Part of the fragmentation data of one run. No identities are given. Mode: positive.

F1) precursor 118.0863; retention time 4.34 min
mz|abundance
117.0229|232
118.0401|220
118.0851|999

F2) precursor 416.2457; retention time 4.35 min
mz|abundance
93.0743|140
95.0835|177
122.0311|175
122.0499|135
125.0639|191
134.1077|147
137.1311|172
139.0701|135
163.1129|207
188.9678|161
223.8877|170
231.1742|145
278.2205|145
295.2281|131
297.2268|175
336.1477|133
390.9482|126
416.2444|999

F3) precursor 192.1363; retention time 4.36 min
mz|abundance
119.0462|481
120.0530|436
150.0145|225
157.0116|338
192.1376|999

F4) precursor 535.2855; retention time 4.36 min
mz|abundance
85.0670|657
240.8334|616
245.9288|616
290.2187|794
327.1371|588
359.2488|657
362.1868|766
377.2154|753
398.8966|999
407.1216|890
409.1377|780
449.2188|643
465.0937|588
471.1454|575
483.0663|630
489.2712|739
503.1224|684
515.2961|698

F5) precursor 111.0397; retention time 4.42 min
mz|abundance
97.0299|596
98.5120|999
107.0145|604
108.5189|526

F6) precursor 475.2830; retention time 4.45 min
mz|abundance
101.0578|289
109.0995|341
121.1008|473
150.1290|312
198.9870|387
218.1220|318
226.9440|306
279.2368|895
280.2394|312
284.8288|329
297.2453|450
299.2420|335
328.9590|312
372.2512|289
457.2685|289
458.2595|352
473.2362|329
475.2769|999

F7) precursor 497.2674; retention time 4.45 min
mz|abundance
81.0166|500
91.0582|656
97.0652|598
138.1387|598
162.0179|568
171.1201|578
184.1806|529
211.1297|539
213.1681|617
301.2192|607
301.9269|519
319.2214|529
321.2473|999
322.2404|705
361.2151|607
382.7997|598
411.2112|646
497.2603|607

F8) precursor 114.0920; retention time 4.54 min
mz|abundance
89.6486|274
96.2717|219
105.6963|25
110.5057|274
114.0935|999

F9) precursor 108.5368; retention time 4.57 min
mz|abundance
86.0287|652
98.0548|434
99.0158|999

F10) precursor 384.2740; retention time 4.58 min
mz|abundance
109.0954|175
145.0479|209
209.0810|45
213.0028|216
228.9310|137
263.1483|130
291.1950|155
298.9568|182
303.0992|65
342.8803|110
351.2575|172
384.2764|999

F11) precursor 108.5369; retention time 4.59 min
mz|abundance
87.0050|337
90.9474|250
97.5142|291
98.5121|999
98.5634|112
100.5070|97

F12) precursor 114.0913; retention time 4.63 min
mz|abundance
102.5058|133
114.0913|999

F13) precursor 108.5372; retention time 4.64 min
mz|abundance
98.0115|331
98.5110|999
98.8774|90
99.0890|72
106.5173|458

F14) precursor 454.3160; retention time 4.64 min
mz|abundance
85.0303|387
108.1010|399
135.0047|357
144.1082|369
185.1180|327
202.1061|214
247.1992|256
361.9484|357
368.2157|351
397.8570|238
406.2877|369
414.1551|274
414.9849|291
415.2724|256
417.2558|369
421.2203|250
452.3506|256
454.3153|999

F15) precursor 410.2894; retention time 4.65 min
mz|abundance
85.0288|74
91.0658|89
99.0801|141
111.1188|78
143.1056|86
152.1158|91
161.1285|59
183.1381|79
218.0605|72
226.0884|80
249.1836|57
257.1971|72
284.8893|72
298.1565|65
371.9062|69
378.0771|59
384.9459|67
410.2896|999

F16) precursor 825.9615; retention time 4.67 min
mz|abundance
152.1208|406
177.0530|357
277.9164|333
277.9462|349
337.2312|439
337.8923|471
338.8760|439
358.8803|341
373.2014|341
424.8063|447
425.1424|390
511.2618|658
521.0443|520
521.7252|414
525.2456|422
554.2424|382
575.7175|779
825.9612|999

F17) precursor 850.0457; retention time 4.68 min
mz|abundance
167.0746|247
195.0444|193
235.9685|193
236.9594|210
245.0724|185
245.9289|201
343.1750|193
389.9703|177
391.9435|210
455.0398|271
459.2178|181
563.9652|210
564.9928|308
587.2367|201
659.3088|185
691.0226|181
732.7830|280
807.9943|999

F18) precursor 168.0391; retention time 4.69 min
mz|abundance
89.0567|500
89.0811|772
149.9562|418
151.0966|999

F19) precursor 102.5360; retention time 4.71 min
mz|abundance
78.8801|812
79.0179|999
79.0303|306
83.8958|839
84.9607|626
88.0211|826

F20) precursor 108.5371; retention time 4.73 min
mz|abundance
87.0031|194
87.7632|114
89.8501|88
96.0085|326
97.5123|251
98.5110|999

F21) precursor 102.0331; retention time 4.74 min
mz|abundance
88.0222|416
88.0353|583
97.0299|999

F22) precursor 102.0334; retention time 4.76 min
mz|abundance
79.0166|970
79.0479|123
88.0246|999
97.0305|999

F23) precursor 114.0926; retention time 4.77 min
mz|abundance
113.0592|194
114.0916|999

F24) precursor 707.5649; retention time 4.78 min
mz|abundance
126.0462|335
175.9516|309
184.0700|375
243.1279|342
288.9433|456
298.1700|309
321.0424|288
365.2870|999
381.2881|322
434.2739|429
437.1204|503
449.2272|288
488.0143|322
592.2425|315
612.9130|309
620.7434|315
665.1608|302
678.2110|329

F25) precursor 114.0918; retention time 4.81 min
mz|abundance
98.5436|110
114.0925|999

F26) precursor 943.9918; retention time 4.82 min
mz|abundance
209.0839|261
244.0371|203
349.2224|340
375.2067|221
406.8210|221
423.3530|243
441.3662|234
553.1478|212
566.9080|199
600.4080|217
619.0362|248
644.6495|181
669.0377|248
792.7198|181
793.2236|199
817.3337|212
900.2204|234
943.9879|999

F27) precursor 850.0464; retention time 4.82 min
mz|abundance
80.9469|457
104.1041|525
179.1143|398
277.2109|491
317.9370|356
322.8725|381
335.1863|406
365.0072|406
583.7396|500
608.6979|415
612.3770|466
651.4764|466
674.9279|372
675.9824|440
733.3318|390
751.6241|356
807.9937|999
808.3957|364

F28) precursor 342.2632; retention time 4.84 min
mz|abundance
85.0267|212
102.0695|339
105.0331|175
155.0525|185
169.0926|171
181.1580|233
197.0903|147
199.1777|222
207.0966|212
213.1188|164
221.0118|161
223.0320|157
240.2346|654
256.9963|164
283.1818|257
297.1824|270
340.2130|171
342.2596|999

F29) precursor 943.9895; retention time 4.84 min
mz|abundance
250.0927|290
456.8947|224
486.0316|229
504.8855|204
529.3723|245
539.1041|285
549.2226|290
560.8232|173
746.2599|224
746.5640|240
778.8386|189
793.3411|204
798.4840|270
854.9138|250
896.7880|270
903.0916|189
930.5873|178
943.9924|999

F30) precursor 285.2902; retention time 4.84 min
mz|abundance
149.1344|256
175.1115|323
183.1677|183
194.1320|265
221.2246|319
240.1398|145
240.2302|796
240.7347|68
240.8149|101
241.2412|232
242.2361|82
243.1342|48
245.0070|285
276.7543|29
285.2866|999

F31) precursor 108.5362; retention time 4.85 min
mz|abundance
87.0058|999
95.0138|973
96.0046|102
100.0968|179

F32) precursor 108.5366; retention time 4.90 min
mz|abundance
87.0049|586
90.9520|480
96.0104|999
98.0115|626

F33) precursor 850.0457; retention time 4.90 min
mz|abundance
185.9493|260
195.1109|255
233.1127|240
235.9776|326
245.9350|352
329.9838|270
394.2253|240
409.9342|265
510.9740|255
531.7440|331
609.8066|352
650.3350|326
675.9736|285
774.5115|275
781.2369|301
808.0013|999
811.2919|301
850.0504|612

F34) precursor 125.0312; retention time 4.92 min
mz|abundance
101.5280|999
125.0328|985

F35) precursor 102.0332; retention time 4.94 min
mz|abundance
88.0241|999
88.5209|820
99.5343|769

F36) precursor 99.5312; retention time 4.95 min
mz|abundance
88.0241|259
90.5279|367
99.5328|999

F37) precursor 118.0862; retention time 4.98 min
mz|abundance
76.0406|161
118.0862|999

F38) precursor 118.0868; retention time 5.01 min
mz|abundance
102.0555|165
118.0872|999

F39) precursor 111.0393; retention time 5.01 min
mz|abundance
79.0179|358
87.0018|596
88.0241|323
97.0319|298
99.0123|999
108.0183|192

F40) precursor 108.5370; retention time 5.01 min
mz|abundance
89.5074|580
98.5131|999
98.5278|767

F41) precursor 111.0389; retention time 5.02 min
mz|abundance
87.0012|439
88.0249|634
89.0191|455
90.9842|536
96.0104|999
97.0299|366
98.8655|162
100.0332|528
105.0391|211
109.0165|552
111.0381|487

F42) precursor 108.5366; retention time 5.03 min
mz|abundance
86.0047|356
96.0260|362
98.5129|999
98.9960|350
99.5328|436

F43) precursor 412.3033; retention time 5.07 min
mz|abundance
85.0267|302
85.1018|256
103.0358|251
121.1030|353
135.0024|323
140.0683|241
145.0478|277
146.9502|348
166.1354|297
200.2424|230
220.9556|236
250.8791|225
251.1973|241
252.8826|256
347.0080|251
383.1576|236
410.3610|307
412.3072|999

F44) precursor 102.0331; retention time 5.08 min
mz|abundance
88.0222|999
91.0260|92
97.0301|280
100.0312|216

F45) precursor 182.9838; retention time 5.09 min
mz|abundance
97.9682|386
113.9658|342
125.0572|377
141.9556|999
159.9748|438
177.9774|324

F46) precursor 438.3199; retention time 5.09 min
mz|abundance
99.0829|168
119.0835|157
121.1008|184
128.9508|101
144.1013|110
145.1005|146
157.0490|137
162.1141|114
181.0938|123
190.0131|112
227.0938|137
245.1096|110
245.9631|134
278.1218|105
339.1797|112
362.2209|96
413.9893|134
438.3210|999

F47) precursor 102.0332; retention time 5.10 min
mz|abundance
79.0161|412
84.9613|243
88.0231|749
97.0299|999

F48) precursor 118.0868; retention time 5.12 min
mz|abundance
118.0888|999
118.1525|59

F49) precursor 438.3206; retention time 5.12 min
mz|abundance
105.0677|300
140.0683|181
144.1037|195
165.1274|248
167.0669|190
179.1435|248
207.1709|270
216.1185|292
253.1261|292
299.6755|314
321.3098|270
324.2062|186
335.2008|274
369.3000|274
382.1660|181
418.2229|181
425.2406|239
438.3195|999

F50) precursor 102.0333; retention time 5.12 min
mz|abundance
84.9589|125
88.0222|999
97.0279|293

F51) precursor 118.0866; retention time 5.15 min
mz|abundance
117.0530|127
118.0869|999
118.2411|65

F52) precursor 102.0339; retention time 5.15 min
mz|abundance
79.0179|324
88.0210|999
88.1024|153
91.0222|585
97.0282|540

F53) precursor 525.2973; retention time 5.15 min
mz|abundance
105.0697|296
116.0165|360
118.0121|372
145.1030|296
159.0496|343
162.0207|325
165.0712|337
173.1284|360
197.1210|285
202.1599|331
326.9683|302
329.2368|354
344.2068|314
371.2433|320
403.1684|366
496.3012|290
508.2782|290
525.2966|999

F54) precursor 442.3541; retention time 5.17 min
mz|abundance
90.9748|314
125.9816|619
139.1077|371
144.1013|512
154.0910|165
201.1522|132
204.1292|503
277.2507|297
291.1950|223
299.1940|239
321.1068|355
358.8390|371
373.2455|595
400.2758|578
407.2422|429
423.3162|330
440.3333|339
442.3508|999

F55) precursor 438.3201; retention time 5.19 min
mz|abundance
95.0874|455
111.0811|339
138.0967|222
145.1149|244
165.0942|377
203.1278|222
231.1561|244
235.1752|244
245.0754|233
259.2031|311
277.2142|255
332.8973|216
351.8799|316
378.8660|422
405.2667|233
417.1789|261
423.3121|233
438.3199|999

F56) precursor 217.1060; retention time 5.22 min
mz|abundance
80.9469|280
182.1065|465
194.9777|212
198.1186|452
217.1025|999

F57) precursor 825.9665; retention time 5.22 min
mz|abundance
140.0683|472
167.0360|436
221.0059|436
231.1380|427
243.8942|536
245.8945|490
246.9212|599
261.9017|472
264.8925|618
394.2294|436
421.1552|490
578.9702|409
656.2036|518
693.9466|509
703.6949|436
762.7558|418
782.9438|463
825.9683|999

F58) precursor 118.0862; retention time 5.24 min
mz|abundance
117.0508|113
117.0751|136
118.0867|999
118.3729|36

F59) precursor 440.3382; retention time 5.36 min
mz|abundance
231.9456|237
231.9850|237
267.9361|232
268.2583|180
293.8708|210
304.8979|215
338.2975|180
339.2712|206
350.2670|215
358.9894|232
383.4495|184
394.2411|245
397.2308|206
421.9469|250
437.1953|513
438.1990|999
438.3100|430
440.3390|508

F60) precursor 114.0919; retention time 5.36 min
mz|abundance
113.9636|289
114.0906|999

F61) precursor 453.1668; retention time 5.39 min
mz|abundance
126.0528|367
270.9183|319
285.1374|260
291.2558|384
309.1473|396
335.3025|816
370.2822|313
371.3770|420
393.3161|615
394.2685|313
406.9409|325
409.2776|378
411.8400|278
428.2834|402
430.7182|526
431.4034|260
451.2433|438
453.1694|999

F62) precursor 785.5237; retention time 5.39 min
mz|abundance
91.0411|120
242.0255|101
242.1400|84
268.2628|999
269.2654|91
270.2643|89
311.2235|84
370.2969|272
370.3434|83
371.3242|320
372.3190|187
372.3814|96
394.3120|131
472.1770|89
540.7618|89
564.1843|79
621.2484|84
665.0836|88

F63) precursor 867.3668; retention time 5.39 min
mz|abundance
126.0484|202
127.1130|212
140.0635|153
177.0555|150
212.0838|139
363.2202|174
393.3122|310
421.2528|143
437.1949|216
453.1700|999
454.1872|153
455.1579|205
505.6849|153
570.1021|146
574.7490|167
812.3336|202
829.4547|160
863.4145|164

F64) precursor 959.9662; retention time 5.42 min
mz|abundance
120.1227|253
398.8172|253
554.7383|247
599.9353|321
624.1011|333
640.3760|253
647.1551|308
673.4255|278
703.2729|265
743.1890|247
743.8286|259
808.3614|278
823.2547|351
825.9722|259
885.9619|296
912.7891|247
957.9965|999
959.9744|765

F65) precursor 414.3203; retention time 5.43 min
mz|abundance
119.0835|204
177.0900|229
218.1954|270
220.9319|133
240.9012|187
268.8023|179
283.9672|191
328.2130|216
329.2078|212
351.2126|79
354.1956|258
370.1944|112
370.2441|233
371.0631|96
374.9370|137
379.2529|162
381.2182|241
414.3234|999

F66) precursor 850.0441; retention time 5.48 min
mz|abundance
85.0633|166
219.1008|193
231.1711|166
245.9394|202
264.8730|159
325.1418|159
356.1588|166
359.9543|169
411.2393|163
429.9431|176
548.9661|163
595.0663|173
628.0206|173
655.9742|176
686.7280|189
807.9984|999
809.0106|372
850.0443|249

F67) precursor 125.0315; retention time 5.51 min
mz|abundance
124.0867|826
124.1098|481
125.0356|473
125.0951|999

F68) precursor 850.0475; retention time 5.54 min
mz|abundance
235.9745|437
344.8340|300
374.9679|325
412.9182|319
417.1341|256
436.9377|275
449.9524|306
450.3278|350
460.8464|250
563.9912|306
636.0020|312
675.9713|250
688.6570|281
765.2669|306
807.9979|999
834.0304|275
847.9470|262
850.0441|680

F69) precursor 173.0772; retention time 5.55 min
mz|abundance
107.0906|398
114.0974|550
119.0857|381
131.0793|423
132.0895|186
173.0780|999

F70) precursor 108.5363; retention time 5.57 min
mz|abundance
87.0054|747
88.4461|269
89.5093|538
98.2912|50
98.5128|999
106.5174|319

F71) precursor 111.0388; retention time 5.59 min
mz|abundance
87.0031|524
91.1208|115
97.0241|557
99.0139|999
100.0312|442
100.9599|401
106.0338|426

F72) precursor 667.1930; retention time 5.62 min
mz|abundance
203.0939|240
258.9888|264
265.0027|254
283.0201|236
288.0049|310
297.1790|236
303.1996|231
308.8682|296
349.2783|268
353.0766|999
354.0824|264
355.2855|287
357.2291|264
363.1183|250
413.2780|231
513.1066|240
578.7648|273
579.0614|259

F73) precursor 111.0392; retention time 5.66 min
mz|abundance
88.0222|837
96.0104|594
97.0241|270
99.0119|756
100.0312|770
106.0194|945
111.0371|999

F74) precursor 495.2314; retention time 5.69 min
mz|abundance
97.0867|454
135.1180|507
155.1094|447
167.1054|409
182.0904|310
273.1810|325
288.9232|280
293.2271|318
299.9337|424
363.2129|439
367.1547|999
413.1526|462
435.1652|522
440.7941|553
459.3625|303
460.2022|340
493.0250|325
495.2316|386

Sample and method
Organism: Homo sapiens
MS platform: maXis
Treatment: no beauty products
Method: C18 positive ESI, maXis Q-TOF
Clinical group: healthy
Material: skin swab, Armpit
Time: week 1.5
Project: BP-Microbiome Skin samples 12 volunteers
